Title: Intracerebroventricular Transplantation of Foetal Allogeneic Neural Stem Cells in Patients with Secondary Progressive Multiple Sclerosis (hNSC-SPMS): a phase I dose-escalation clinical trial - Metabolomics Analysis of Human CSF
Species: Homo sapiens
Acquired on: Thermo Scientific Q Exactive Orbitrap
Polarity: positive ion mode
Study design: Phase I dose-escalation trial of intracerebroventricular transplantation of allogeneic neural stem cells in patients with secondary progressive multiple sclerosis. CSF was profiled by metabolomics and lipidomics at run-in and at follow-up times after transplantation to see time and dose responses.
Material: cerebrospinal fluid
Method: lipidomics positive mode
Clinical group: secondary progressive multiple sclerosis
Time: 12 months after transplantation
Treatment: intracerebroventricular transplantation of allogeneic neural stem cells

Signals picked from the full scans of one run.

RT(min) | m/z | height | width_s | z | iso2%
2.53 | 261.1483 | 1.1e5 | 8 | - | -
2.53 | 491.0346 | 1.1e5 | 8 | - | -
2.53 | 492.4047 | 1.1e5 | 8 | - | -
2.53 | 581.1023 | 8.6e4 | 11 | - | -
2.53 | 567.1236 | 8.4e4 | 5 | - | -
2.53 | 803.5422 | 8.3e4 | 6 | - | -
2.53 | 700.2521 | 8.1e4 | 5 | - | -
2.53 | 639.1614 | 7.3e4 | 9 | - | -
2.53 | 840.1556 | 6.6e4 | 8 | 1 | 68
2.53 | 695.1374 | 6.5e4 | 11 | - | -
2.53 | 454.2923 | 6.5e4 | 10 | - | -
2.53 | 190.0498 | 5.7e4 | 8 | - | -
2.53 | 464.3730 | 5.5e4 | 11 | - | -
2.53 | 495.2693 | 4.7e4 | 6 | - | -
2.53 | 399.3464 | 4.4e4 | 13 | - | -
2.55 | 685.1863 | 2.7e5 | 8 | 1 | 70
2.55 | 850.2498 | 1.8e5 | 5 | - | -
2.55 | 251.1277 | 1.1e5 | 14 | - | -
2.55 | 772.2903 | 8.6e4 | 6 | - | -
2.55 | 651.1441 | 8.4e4 | 4 | - | -
2.55 | 259.1903 | 7.7e4 | 9 | - | -
2.55 | 210.1061 | 3.6e4 | 43 | - | -
2.55 | 301.2371 | 3.4e4 | 6 | - | -
2.55 | 204.1166 | 2.8e4 | 15 | - | -
2.57 | 695.0951 | 7.0e4 | 5 | - | -
2.59 | 853.2288 | 5.1e4 | 6 | - | -
2.59 | 852.2282 | 4.9e4 | 9 | - | -
2.59 | 337.0750 | 3.6e4 | 24 | - | -
2.62 | 508.1899 | 7.5e4 | 20 | 1 | -
2.62 | 412.0935 | 3.5e4 | 29 | - | -
2.62 | 279.2319 | 3.2e4 | 39 | - | -
2.64 | 688.1604 | 2.9e5 | 6 | 1 | -
2.64 | 312.3261 | 6.0e4 | 10 | - | -
2.66 | 360.3236 | 2.1e5 | 9 | 1 | -
2.66 | 669.1545 | 1.3e5 | 6 | 1 | 43
2.66 | 782.5690 | 9.4e4 | 5 | - | -
2.66 | 321.3153 | 9.0e4 | 9 | - | -
2.66 | 647.1648 | 7.4e4 | 5 | - | -
2.66 | 396.3948 | 3.9e4 | 13 | - | -
2.66 | 634.1488 | 2.5e4 | 10 | - | -
2.66 | 271.2267 | 2.4e4 | 83 | - | -
2.68 | 758.5692 | 2.2e5 | 5 | - | -
2.68 | 419.3156 | 2.0e5 | 10 | 1 | -
2.68 | 781.1889 | 1.7e5 | 7 | 1 | 50
2.68 | 780.1900 | 1.0e5 | 9 | - | -
2.68 | 368.4251 | 5.9e4 | 12 | - | -
2.68 | 262.9817 | 4.4e4 | 50 | - | -
2.68 | 206.1752 | 3.2e4 | 62 | - | -
2.68 | 477.3685 | 3.2e4 | 7 | - | -
2.68 | 332.1193 | 2.5e4 | 13 | - | -
2.68 | 226.1439 | 2.1e4 | 16 | - | -
2.70 | 217.1046 | 9.5e4 | 78 | - | -
2.70 | 521.1836 | 4.8e4 | 36 | 1 | -
2.70 | 247.1665 | 3.5e4 | 57 | - | -
2.72 | 172.0969 | 1.7e4 | 10 | - | -
2.75 | 614.1636 | 3.9e4 | 16 | - | -
2.77 | 366.3733 | 1.4e5 | 13 | 1 | -
2.77 | 760.5837 | 7.1e4 | 9 | - | -
2.77 | 803.2066 | 6.2e4 | 10 | 1 | 46
2.77 | 433.3315 | 4.9e4 | 10 | - | -
2.77 | 745.1529 | 4.0e4 | 12 | - | -
2.77 | 746.1521 | 3.8e4 | 12 | - | -
2.77 | 747.1524 | 3.6e4 | 8 | - | -
2.77 | 598.2001 | 3.0e4 | 23 | - | -
2.79 | 473.2649 | 6.6e4 | 72 | - | -
2.79 | 701.5589 | 6.3e4 | 5 | - | -
2.79 | 711.4937 | 4.2e4 | 7 | - | -
2.79 | 767.1372 | 2.6e4 | 5 | - | -
2.79 | 207.1493 | 1.8e4 | 12 | - | -
2.81 | 850.2508 | 2.5e5 | 5 | 1 | 63
2.81 | 716.2290 | 2.2e5 | 7 | 1 | 51
2.81 | 757.2554 | 1.4e5 | 7 | 1 | 46
2.81 | 912.1969 | 4.9e4 | 12 | - | -
2.81 | 195.0876 | 2.2e4 | 14 | - | -
2.83 | 954.2243 | 5.0e4 | 7 | 1 | -
2.83 | 953.2233 | 4.7e4 | 9 | - | -
2.83 | 913.1977 | 4.7e4 | 8 | 1 | -
2.83 | 340.3577 | 4.1e4 | 5 | - | -
2.83 | 469.3290 | 3.3e4 | 8 | - | -
2.83 | 633.1922 | 3.0e4 | 38 | - | -
2.85 | 447.3469 | 2.0e5 | 9 | 1 | -
2.85 | 505.4001 | 6.6e4 | 9 | 1 | -
2.85 | 174.1126 | 1.9e4 | 12 | - | -
2.88 | 425.3627 | 2.8e4 | 5 | - | -
2.90 | 685.1854 | 5.6e4 | 7 | - | -
2.90 | 273.1673 | 2.7e4 | 44 | - | -
2.90 | 170.1652 | 2.3e4 | 16 | - | -
2.90 | 452.3948 | 2.2e4 | 23 | - | -
2.90 | 507.2860 | 1.9e4 | 16 | - | -
2.92 | 703.5750 | 8.3e4 | 7 | - | -
2.92 | 244.1032 | 6.5e4 | 56 | - | -
2.92 | 667.1764 | 3.9e4 | 5 | - | -
2.92 | 655.1941 | 3.3e4 | 8 | - | -
2.92 | 597.1350 | 2.9e4 | 7 | - | -
2.92 | 201.0024 | 1.9e4 | 27 | - | -
2.94 | 721.5067 | 2.3e5 | 8 | 1 | -
2.94 | 246.1371 | 1.5e5 | 86 | - | -
2.94 | 664.4571 | 9.2e4 | 8 | - | -
2.94 | 806.5690 | 5.1e4 | 7 | - | -
2.94 | 226.1092 | 2.4e4 | 31 | - | -
2.94 | 445.2336 | 1.8e4 | 20 | - | -
2.96 | 782.5694 | 1.5e5 | 8 | 1 | -
2.96 | 261.1550 | 7.2e4 | 47 | - | -
2.96 | 185.0859 | 4.5e4 | 48 | - | -
2.96 | 551.6324 | 3.1e4 | 8 | - | -
2.96 | 195.0542 | 2.3e4 | 35 | - | -
2.99 | 852.2294 | 4.7e4 | 5 | - | -
2.99 | 394.3463 | 4.1e4 | 8 | - | -
2.99 | 894.2572 | 3.7e4 | 5 | - | -
2.99 | 360.0440 | 2.3e4 | 34 | - | -
2.99 | 284.0466 | 2.1e4 | 21 | - | -
3.01 | 221.1235 | 2.2e5 | 70 | - | -
3.01 | 264.1722 | 1.7e5 | 44 | - | -
3.01 | 342.0713 | 8.0e4 | 39 | 1 | -
3.01 | 784.5839 | 6.9e4 | 7 | 1 | -
3.01 | 221.0872 | 4.6e4 | 46 | - | -
3.01 | 328.0908 | 3.1e4 | 35 | - | -
3.01 | 206.0276 | 2.9e4 | 46 | - | -
3.01 | 246.1438 | 2.7e4 | 31 | - | -
3.01 | 166.0515 | 2.5e4 | 40 | - | -
3.03 | 186.0794 | 1.9e5 | 98 | - | -
3.03 | 158.0127 | 6.3e4 | 52 | - | -
3.03 | 237.1011 | 4.7e4 | 57 | - | -
3.03 | 260.0808 | 4.6e4 | 50 | - | -
3.03 | 322.9901 | 3.4e4 | 38 | - | -
3.03 | 187.0565 | 2.7e4 | 35 | - | -
3.03 | 459.2855 | 2.6e4 | 44 | - | -
3.03 | 205.1172 | 2.5e4 | 25 | - | -
3.03 | 237.0646 | 1.7e4 | 7 | - | -
3.05 | 760.5839 | 1.4e5 | 8 | 1 | -
3.05 | 142.0350 | 5.8e4 | 53 | - | -
3.05 | 179.0765 | 4.5e4 | 52 | - | -
3.05 | 202.1289 | 4.2e4 | 43 | - | -
3.05 | 260.0567 | 3.4e4 | 63 | - | -
3.05 | 519.3435 | 3.0e4 | 50 | - | -
3.05 | 198.9892 | 2.3e4 | 13 | - | -
3.05 | 282.0136 | 2.2e4 | 21 | - | -
3.05 | 227.0561 | 2.1e4 | 16 | - | -
3.07 | 326.0937 | 1.0e5 | 33 | 1 | -
3.07 | 367.0703 | 6.2e4 | 51 | - | -
3.07 | 319.0554 | 6.0e4 | 39 | - | -
3.07 | 303.1140 | 4.9e4 | 31 | - | -
3.07 | 319.0917 | 2.8e4 | 34 | - | -
3.07 | 325.0233 | 2.3e4 | 27 | - | -
3.07 | 379.0749 | 2.2e4 | 25 | - | -
3.07 | 241.0262 | 2.2e4 | 35 | - | -
3.09 | 241.0360 | 6.9e4 | 39 | - | -
3.09 | 201.0973 | 5.6e4 | 46 | - | -
3.09 | 786.6007 | 5.4e4 | 7 | - | -
3.09 | 244.1146 | 3.5e4 | 46 | - | -
3.09 | 167.0485 | 2.9e4 | 54 | - | -
3.09 | 242.1238 | 2.8e4 | 42 | - | -
3.09 | 368.0716 | 2.6e4 | 13 | - | -
3.09 | 180.9785 | 2.2e4 | 25 | - | -
3.09 | 300.0242 | 2.1e4 | 25 | - | -
3.09 | 172.0970 | 1.9e4 | 9 | - | -
3.12 | 245.1410 | 1.5e5 | 55 | - | -
3.12 | 303.0777 | 8.0e4 | 34 | 1 | -
3.12 | 176.9832 | 4.4e4 | 52 | - | -
3.12 | 223.1212 | 3.2e4 | 53 | - | -
3.12 | 258.1380 | 3.2e4 | 38 | - | -
3.12 | 219.1443 | 3.1e4 | 39 | - | -
3.12 | 205.0672 | 2.9e4 | 44 | - | -
3.12 | 258.9978 | 2.5e4 | 13 | - | -
3.12 | 186.0858 | 2.3e4 | 25 | - | -
3.12 | 312.3263 | 1.8e4 | 7 | - | -
3.14 | 361.1022 | 1.6e5 | 38 | 1 | 15
3.14 | 301.0448 | 6.2e4 | 35 | - | -
3.14 | 183.0617 | 6.2e4 | 50 | - | -
3.14 | 184.0569 | 3.9e4 | 42 | - | -
3.14 | 279.1118 | 3.7e4 | 50 | - | -
3.14 | 228.0829 | 3.7e4 | 35 | - | -
3.14 | 361.0416 | 3.4e4 | 42 | - | -
3.14 | 285.0665 | 2.8e4 | 31 | - | -
3.14 | 222.0051 | 2.7e4 | 48 | - | -
3.14 | 240.9864 | 2.5e4 | 27 | - | -
3.14 | 221.1347 | 2.5e4 | 39 | - | -
3.14 | 161.0408 | 1.9e4 | 26 | - | -
3.16 | 279.1481 | 2.0e5 | 48 | 1 | -
3.16 | 200.9968 | 8.5e4 | 51 | - | -
3.16 | 177.0799 | 4.9e4 | 48 | - | -
3.16 | 183.0101 | 2.7e4 | 61 | - | -
3.16 | 610.1843 | 2.6e4 | 9 | - | -
3.16 | 317.0222 | 2.1e4 | 14 | - | -
3.16 | 242.0893 | 1.7e4 | 23 | - | -
3.18 | 265.1681 | 1.3e5 | 47 | 1 | -
3.18 | 218.1066 | 1.1e5 | 48 | - | -
3.18 | 750.5583 | 1.1e5 | 8 | 1 | -
3.18 | 680.4803 | 8.0e4 | 8 | 1 | -
3.18 | 764.5742 | 5.1e4 | 8 | - | -
3.18 | 200.0959 | 4.9e4 | 40 | - | -
3.18 | 201.0630 | 4.7e4 | 44 | - | -
3.18 | 383.0476 | 4.2e4 | 38 | - | -
3.18 | 216.0909 | 4.0e4 | 47 | - | -
3.18 | 182.0222 | 2.1e4 | 35 | - | -
3.18 | 206.0875 | 2.0e4 | 18 | - | -
3.18 | 237.0647 | 1.9e4 | 14 | - | -
3.20 | 263.1453 | 1.3e5 | 46 | - | -
3.20 | 177.0436 | 1.2e5 | 52 | - | -
3.20 | 241.1227 | 4.2e4 | 40 | - | -
